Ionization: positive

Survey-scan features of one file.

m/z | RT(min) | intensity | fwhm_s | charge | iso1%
640.891 | 0.70 | 1.5e2 | 4 | - | -
128.023 | 0.70 | 1.4e2 | 5 | - | -
639.890 | 0.70 | 1.2e2 | 3 | - | -
183.968 | 0.70 | 1.0e2 | 4 | - | -
671.839 | 0.70 | 8.7e1 | 4 | - | -
642.884 | 0.70 | 8.5e1 | 3 | - | -
643.875 | 0.70 | 6.0e1 | 4 | 1 | 61
270.953 | 0.70 | 5.6e1 | 4 | - | -
110.003 | 0.71 | 7.5e2 | 3 | - | -
223.993 | 0.71 | 3.5e2 | 3 | - | -
182.967 | 0.71 | 2.9e2 | 5 | - | -
112.009 | 0.71 | 2.7e2 | 5 | - | -
200.977 | 0.71 | 2.5e2 | 4 | - | -
140.966 | 0.71 | 1.9e2 | 5 | - | -
213.921 | 0.71 | 1.4e2 | 5 | - | -
638.888 | 0.71 | 1.4e2 | 3 | - | -
225.993 | 0.71 | 1.3e2 | 4 | - | -
114.990 | 0.71 | 1.3e2 | 4 | - | -
224.996 | 0.71 | 1.2e2 | 4 | - | -
641.887 | 0.71 | 1.1e2 | 4 | - | -
382.933 | 0.71 | 1.1e2 | 3 | - | -
151.039 | 0.71 | 1.1e2 | 4 | - | -
268.956 | 0.71 | 1.0e2 | 4 | - | -
202.977 | 0.71 | 9.5e1 | 3 | - | -
384.932 | 0.71 | 9.4e1 | 3 | - | -
672.838 | 0.71 | 7.8e1 | 3 | - | -
112.971 | 0.71 | 6.9e1 | 4 | - | -
415.882 | 0.71 | 6.6e1 | 4 | - | -
383.940 | 0.71 | 6.4e1 | 3 | - | -
524.908 | 0.71 | 5.9e1 | 3 | - | -
300.907 | 0.71 | 5.6e1 | 3 | - | -
111.013 | 0.72 | 2.4e2 | 5 | - | -
254.947 | 0.72 | 1.6e2 | 4 | - | -
214.919 | 0.72 | 1.2e2 | 3 | - | -
413.885 | 0.72 | 1.1e2 | 3 | - | -
255.946 | 0.72 | 1.0e2 | 4 | - | -
201.980 | 0.72 | 7.6e1 | 4 | - | -
231.930 | 0.72 | 7.6e1 | 4 | - | -
299.904 | 0.72 | 6.1e1 | 4 | - | -
320.872 | 0.76 | 5.4e2 | 2 | - | -
274.878 | 0.78 | 3.2e2 | 3 | - | -
442.803 | 0.78 | 3.2e2 | 4 | - | -
610.729 | 0.78 | 1.4e2 | 3 | - | -
190.918 | 0.78 | 1.3e2 | 4 | - | -
694.687 | 0.78 | 1.3e2 | 3 | - | -
444.800 | 0.78 | 1.3e2 | 3 | - | -
510.788 | 0.78 | 9.5e1 | 3 | - | -
426.835 | 0.78 | 6.7e1 | 3 | - | -
678.717 | 0.78 | 5.9e1 | 2 | - | -
542.735 | 0.79 | 1.0e3 | 3 | 1 | 9
526.763 | 0.79 | 3.9e2 | 3 | - | -
374.816 | 0.79 | 1.8e2 | 3 | - | -
626.698 | 0.79 | 1.8e2 | 3 | - | -
710.664 | 0.79 | 1.6e2 | 4 | - | -
718.620 | 0.79 | 1.4e2 | 3 | - | -
294.850 | 0.79 | 1.2e2 | 5 | - | -
878.580 | 0.79 | 1.2e2 | 4 | - | -
358.841 | 0.79 | 1.1e2 | 3 | - | -
712.658 | 0.79 | 1.1e2 | 2 | - | -
948.569 | 0.79 | 1.0e2 | 3 | - | -
1038.493 | 0.79 | 8.4e1 | 2 | - | -
382.773 | 0.79 | 8.3e1 | 2 | - | -
952.539 | 0.79 | 8.0e1 | 4 | - | -
612.724 | 0.79 | 7.8e1 | 3 | - | -
970.511 | 0.79 | 7.3e1 | 2 | - | -
290.848 | 0.80 | 2.8e3 | 3 | - | -
122.925 | 0.80 | 9.8e2 | 3 | - | -
292.851 | 0.80 | 9.7e2 | 3 | - | -
458.773 | 0.80 | 8.9e2 | 3 | - | -
208.890 | 0.80 | 5.5e2 | 3 | - | -
460.773 | 0.80 | 4.0e2 | 3 | - | -
124.927 | 0.80 | 1.9e2 | 3 | - | -
380.774 | 0.80 | 1.9e2 | 2 | - | -
464.735 | 0.80 | 1.4e2 | 2 | - | -
794.619 | 0.80 | 1.4e2 | 2 | - | -
548.700 | 0.80 | 1.3e2 | 2 | - | -
778.651 | 0.80 | 1.3e2 | 5 | - | -
634.658 | 0.80 | 1.2e2 | 2 | - | -
802.588 | 0.80 | 9.9e1 | 2 | - | -
376.812 | 0.80 | 7.8e1 | 2 | - | -
212.853 | 0.81 | 4.4e2 | 3 | - | -
214.855 | 0.81 | 1.1e2 | 2 | - | -
222.034 | 0.82 | 3.6e2 | 2 | - | -
219.031 | 0.82 | 1.3e2 | 7 | - | -
348.781 | 0.83 | 1.3e2 | 2 | - | -
172.007 | 0.83 | 8.7e1 | 2 | - | -
105.114 | 0.83 | 8.1e1 | 2 | - | -
296.075 | 0.83 | 6.8e1 | 2 | - | -
184.079 | 0.84 | 2.4e2 | 3 | - | -
310.830 | 0.84 | 1.6e2 | 2 | - | -
148.061 | 0.85 | 5.6e2 | 3 | 1 | 8
130.051 | 0.85 | 3.9e2 | 4 | 1 | 9
104.073 | 0.85 | 1.8e2 | 2 | - | -
102.057 | 0.85 | 1.1e2 | 3 | - | -
147.080 | 0.86 | 1.9e2 | 4 | - | -
215.022 | 0.86 | 1.1e2 | 3 | - | -
455.120 | 0.89 | 6.0e2 | 3 | - | -
457.121 | 0.89 | 9.7e1 | 2 | - | -
138.056 | 0.90 | 4.0e2 | 2 | - | -
293.067 | 0.91 | 6.1e2 | 2 | - | -
517.011 | 0.91 | 1.2e2 | 3 | - | -
295.071 | 0.91 | 5.6e1 | 3 | - | -
193.074 | 0.92 | 7.1e1 | 3 | - | -
543.136 | 0.93 | 4.5e2 | 3 | 1 | 16
325.117 | 0.93 | 3.4e2 | 4 | - | -
335.069 | 0.93 | 3.2e2 | 2 | - | -
723.203 | 0.93 | 3.0e2 | 3 | 1 | 29
127.041 | 0.93 | 1.9e2 | 3 | - | -
490.185 | 0.93 | 1.8e2 | 4 | - | -
738.160 | 0.93 | 1.3e2 | 3 | 1 | 65
145.053 | 0.93 | 1.3e2 | 3 | - | -
279.053 | 0.93 | 1.2e2 | 3 | - | -
476.166 | 0.93 | 1.0e2 | 3 | - | -
783.220 | 0.93 | 1.0e2 | 4 | - | -
123.058 | 0.93 | 9.1e1 | 4 | - | -
441.107 | 0.93 | 9.1e1 | 2 | - | -
161.097 | 0.93 | 7.4e1 | 4 | - | -
1066.330 | 0.93 | 5.5e1 | 3 | - | -
348.072 | 0.94 | 7.6e2 | 2 | 1 | 15
382.086 | 0.94 | 6.1e2 | 4 | - | -
383.085 | 0.94 | 4.6e2 | 4 | - | -
276.124 | 0.94 | 2.5e2 | 3 | - | -
263.022 | 0.94 | 2.0e2 | 7 | - | -
484.123 | 0.94 | 8.8e1 | 3 | - | -
396.045 | 0.94 | 8.1e1 | 4 | - | -
364.076 | 0.94 | 6.3e1 | 3 | - | -
136.066 | 0.94 | 6.2e1 | 2 | - | -
837.142 | 0.94 | 5.9e1 | 5 | - | -
541.142 | 0.94 | 5.5e1 | 2 | - | -
365.111 | 0.95 | 2.9e2 | 5 | - | -
503.214 | 0.95 | 1.1e2 | 4 | - | -
460.207 | 0.96 | 2.0e2 | 3 | - | -
275.995 | 0.96 | 5.8e1 | 9 | - | -
118.088 | 0.96 | 1.9e2 | 4 | - | -
859.139 | 0.96 | 5.7e1 | 5 | - | -
517.012 | 0.97 | 8.3e1 | 5 | - | -
263.020 | 1.03 | 6.3e1 | 11 | - | -
118.089 | 1.32 | 1.8e2 | 3 | 1 | 8
484.125 | 1.32 | 6.4e1 | 2 | - | -
348.074 | 1.33 | 6.5e2 | 2 | 1 | 14
185.013 | 1.35 | 6.1e1 | 7 | - | -
150.062 | 1.43 | 9.1e1 | 6 | 1 | 10
133.036 | 1.43 | 7.1e1 | 5 | - | -
169.018 | 1.48 | 9.8e1 | 7 | - | -
242.995 | 1.50 | 7.8e1 | 6 | - | -
449.979 | 1.51 | 5.6e1 | 7 | - | -
440.989 | 1.52 | 6.7e1 | 8 | - | -
393.987 | 1.53 | 2.6e2 | 7 | 1 | 15
437.978 | 1.53 | 2.0e2 | 6 | - | -
139.005 | 1.53 | 1.6e2 | 8 | 1 | 12
438.985 | 1.54 | 1.7e2 | 7 | 1 | 25
111.011 | 1.54 | 5.9e1 | 6 | - | -
409.027 | 1.54 | 5.6e1 | 7 | - | -
129.021 | 1.55 | 1.8e2 | 8 | - | -
141.963 | 1.67 | 5.9e1 | 12 | - | -
158.967 | 1.70 | 6.8e1 | 11 | - | -
123.046 | 1.78 | 3.2e2 | 5 | 1 | 10
165.057 | 1.78 | 3.0e2 | 5 | - | -
322.087 | 1.79 | 1.9e2 | 5 | 2 | 30
322.090 | 1.80 | 1.8e2 | 4 | 2 | 32
330.066 | 1.80 | 1.3e2 | 2 | 1 | 11
332.139 | 1.82 | 1.6e2 | 3 | - | -
141.963 | 1.84 | 6.8e1 | 19 | - | -
182.082 | 1.87 | 5.0e2 | 4 | - | -
165.057 | 1.87 | 3.5e2 | 4 | - | -
136.078 | 1.87 | 1.9e2 | 5 | - | -
613.165 | 1.87 | 1.2e2 | 3 | - | -
147.049 | 1.87 | 7.4e1 | 4 | - | -
166.063 | 1.87 | 5.3e1 | 3 | - | -
307.084 | 1.88 | 1.8e2 | 3 | 2 | 28
346.059 | 1.88 | 1.4e2 | 3 | - | -
101.025 | 1.88 | 1.2e2 | 3 | 1 | 8
183.089 | 1.88 | 8.7e1 | 4 | - | -
152.061 | 1.88 | 6.1e1 | 3 | - | -
408.005 | 1.89 | 9.0e1 | 3 | - | -
132.102 | 1.95 | 4.6e2 | 4 | 1 | 11
348.074 | 1.95 | 1.0e2 | 5 | - | -
269.113 | 1.97 | 1.9e2 | 4 | 1 | 11
136.065 | 1.98 | 2.0e2 | 4 | 1 | 7
132.099 | 2.04 | 5.7e2 | 2 | - | -
284.106 | 2.04 | 8.2e1 | 2 | - | -
133.109 | 2.04 | 7.7e1 | 3 | - | -
152.063 | 2.05 | 1.2e2 | 3 | - | -
346.118 | 2.11 | 5.7e1 | 3 | - | -
334.168 | 2.12 | 6.4e1 | 3 | - | -
229.159 | 2.16 | 5.3e1 | 4 | - | -
141.964 | 2.20 | 5.5e1 | 36 | - | -
158.967 | 2.29 | 9.4e1 | 34 | - | -
128.956 | 2.47 | 5.9e1 | 23 | - | -
167.095 | 2.55 | 1.9e2 | 3 | - | -
121.087 | 2.55 | 1.3e2 | 3 | 1 | 7
131.053 | 2.55 | 9.3e1 | 4 | - | -
370.003 | 2.65 | 5.4e1 | 2 | - | -
281.155 | 2.67 | 7.0e1 | 2 | - | -
220.125 | 2.71 | 2.1e2 | 3 | - | -
128.953 | 2.84 | 5.4e1 | 4 | - | -
474.180 | 2.92 | 2.7e2 | 2 | 1 | 24
298.102 | 3.04 | 1.9e2 | 3 | 1 | 18
501.133 | 3.05 | 7.6e1 | 4 | - | -
448.199 | 3.14 | 3.1e2 | 3 | 1 | 26
